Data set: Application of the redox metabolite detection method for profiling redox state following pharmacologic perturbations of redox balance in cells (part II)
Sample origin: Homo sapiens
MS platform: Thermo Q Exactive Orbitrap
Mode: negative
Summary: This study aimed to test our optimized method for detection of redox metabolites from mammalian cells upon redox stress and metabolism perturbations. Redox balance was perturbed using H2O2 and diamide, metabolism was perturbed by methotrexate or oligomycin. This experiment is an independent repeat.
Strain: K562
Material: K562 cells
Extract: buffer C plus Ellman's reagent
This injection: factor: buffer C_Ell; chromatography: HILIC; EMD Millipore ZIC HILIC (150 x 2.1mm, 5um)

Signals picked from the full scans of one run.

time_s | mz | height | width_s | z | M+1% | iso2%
505 | 524.029 | 6.0e4 | 13 | - | - | -
506 | 197.808 | 7.9e5 | 26 | - | - | -
506 | 309.047 | 4.0e5 | 12 | - | - | -
506 | 546.958 | 3.5e5 | 17 | - | - | -
506 | 281.052 | 2.9e5 | 6 | - | - | -
506 | 245.126 | 2.3e5 | 12 | - | - | -
506 | 319.031 | 2.2e5 | 8 | - | - | -
506 | 291.036 | 2.1e5 | 7 | - | - | -
506 | 320.093 | 2.0e5 | 9 | - | - | -
506 | 398.929 | 1.6e5 | 8 | - | - | -
506 | 357.068 | 1.5e5 | 6 | - | - | -
506 | 354.947 | 1.3e5 | 13 | - | - | -
506 | 390.915 | 9.4e4 | 12 | - | - | -
506 | 380.089 | 8.9e4 | 18 | - | - | -
506 | 347.026 | 8.7e4 | 6 | - | - | -
506 | 250.145 | 8.2e4 | 6 | - | - | -
506 | 326.073 | 7.3e4 | 4 | - | - | -
506 | 465.028 | 7.1e4 | 17 | - | - | -
506 | 269.962 | 6.9e4 | 6 | - | - | -
506 | 497.018 | 5.8e4 | 11 | - | - | -
507 | 374.937 | 9.8e4 | 11 | - | - | -
507 | 252.936 | 9.4e4 | 12 | - | - | -
508 | 182.988 | 5.7e5 | 13 | - | - | -
508 | 80.917 | 4.4e5 | 11 | - | - | -
508 | 381.032 | 4.3e5 | 13 | 1 | 14 | -
508 | 337.042 | 3.5e5 | 8 | 1 | 18 | -
508 | 78.919 | 3.4e5 | 17 | - | - | -
508 | 247.040 | 2.9e5 | 9 | - | - | -
508 | 396.932 | 2.5e5 | 17 | - | - | -
508 | 224.941 | 1.5e5 | 6 | - | - | -
508 | 230.003 | 1.2e5 | 6 | - | - | -
508 | 226.904 | 8.2e4 | 11 | - | - | -
508 | 311.063 | 5.9e4 | 6 | - | - | -
510 | 382.064 | 1.6e5 | 15 | - | - | -
510 | 291.073 | 7.8e4 | 9 | - | - | -
511 | 214.997 | 7.9e5 | 13 | - | - | -
511 | 258.982 | 5.1e5 | 8 | - | - | -
511 | 246.057 | 4.8e5 | 19 | 1 | 16 | 43
511 | 260.980 | 4.6e5 | 11 | - | - | -
511 | 127.004 | 2.3e5 | 17 | - | - | -
511 | 211.986 | 1.9e5 | 17 | - | - | -
511 | 547.088 | 1.4e5 | 10 | - | - | -
511 | 194.059 | 1.3e5 | 11 | - | - | -
511 | 247.994 | 1.2e5 | 6 | - | - | -
511 | 229.012 | 1.2e5 | 6 | - | - | -
511 | 426.938 | 1.0e5 | 6 | - | - | -
511 | 369.122 | 9.4e4 | 17 | - | - | -
511 | 365.054 | 8.7e4 | 6 | - | - | -
511 | 330.166 | 8.5e4 | 6 | - | - | -
511 | 322.083 | 7.6e4 | 6 | - | - | -
511 | 271.960 | 7.4e4 | 4 | - | - | -
512 | 262.784 | 9.0e4 | 6 | - | - | -
512 | 344.110 | 7.9e4 | 11 | - | - | -
513 | 244.023 | 9.7e5 | 9 | 1 | 1 | 34
513 | 144.007 | 8.4e5 | 15 | - | - | -
513 | 83.014 | 7.0e5 | 24 | - | - | -
513 | 226.987 | 5.4e5 | 14 | - | - | -
513 | 144.870 | 4.6e5 | 13 | - | - | -
513 | 146.867 | 4.5e5 | 11 | - | - | -
513 | 160.025 | 4.4e5 | 11 | - | - | -
513 | 130.889 | 4.3e5 | 9 | - | - | -
513 | 145.023 | 3.7e5 | 11 | - | - | -
513 | 70.946 | 2.7e5 | 11 | - | - | -
513 | 216.994 | 2.5e5 | 13 | - | - | -
513 | 227.012 | 2.4e5 | 11 | - | - | -
513 | 96.922 | 2.3e5 | 9 | - | - | -
513 | 222.992 | 2.2e5 | 5 | - | - | -
513 | 196.986 | 1.9e5 | 11 | - | - | -
513 | 268.801 | 1.6e5 | 6 | - | - | -
513 | 172.025 | 1.3e5 | 9 | - | - | -
513 | 247.046 | 1.3e5 | 11 | - | - | -
513 | 227.104 | 9.3e4 | 9 | - | - | -
513 | 242.007 | 8.6e4 | 9 | - | - | -
513 | 283.959 | 8.1e4 | 6 | - | - | -
513 | 283.030 | 8.0e4 | 6 | - | - | -
514 | 321.049 | 3.4e5 | 10 | 1 | 4 | -
515 | 227.008 | 8.3e5 | 16 | - | - | -
515 | 174.041 | 7.0e5 | 19 | - | - | -
515 | 182.010 | 5.8e5 | 24 | - | - | -
515 | 130.015 | 5.1e5 | 19 | - | - | -
515 | 170.833 | 4.4e5 | 11 | - | - | -
515 | 124.988 | 3.8e5 | 15 | - | - | -
515 | 277.051 | 3.3e5 | 10 | - | - | -
515 | 239.077 | 2.7e5 | 6 | - | - | -
515 | 72.943 | 2.1e5 | 11 | - | - | -
515 | 134.046 | 2.1e5 | 9 | - | - | -
515 | 328.169 | 1.6e5 | 11 | 1 | 6 | -
515 | 403.094 | 1.5e5 | 10 | - | - | -
515 | 293.011 | 1.5e5 | 5 | - | - | -
515 | 103.999 | 1.4e5 | 39 | - | - | -
515 | 319.006 | 1.2e5 | 6 | - | - | -
515 | 362.994 | 1.0e5 | 9 | - | - | -
515 | 456.887 | 1.0e5 | 9 | - | - | -
515 | 164.836 | 9.9e4 | 11 | - | - | -
515 | 561.971 | 9.0e4 | 13 | 1 | 20 | -
515 | 260.993 | 9.0e4 | 6 | - | - | -
515 | 358.127 | 8.2e4 | 11 | - | - | -
515 | 285.910 | 6.5e4 | 4 | - | - | -
515 | 458.885 | 6.4e4 | 6 | - | - | -
515 | 482.116 | 6.4e4 | 11 | - | - | -
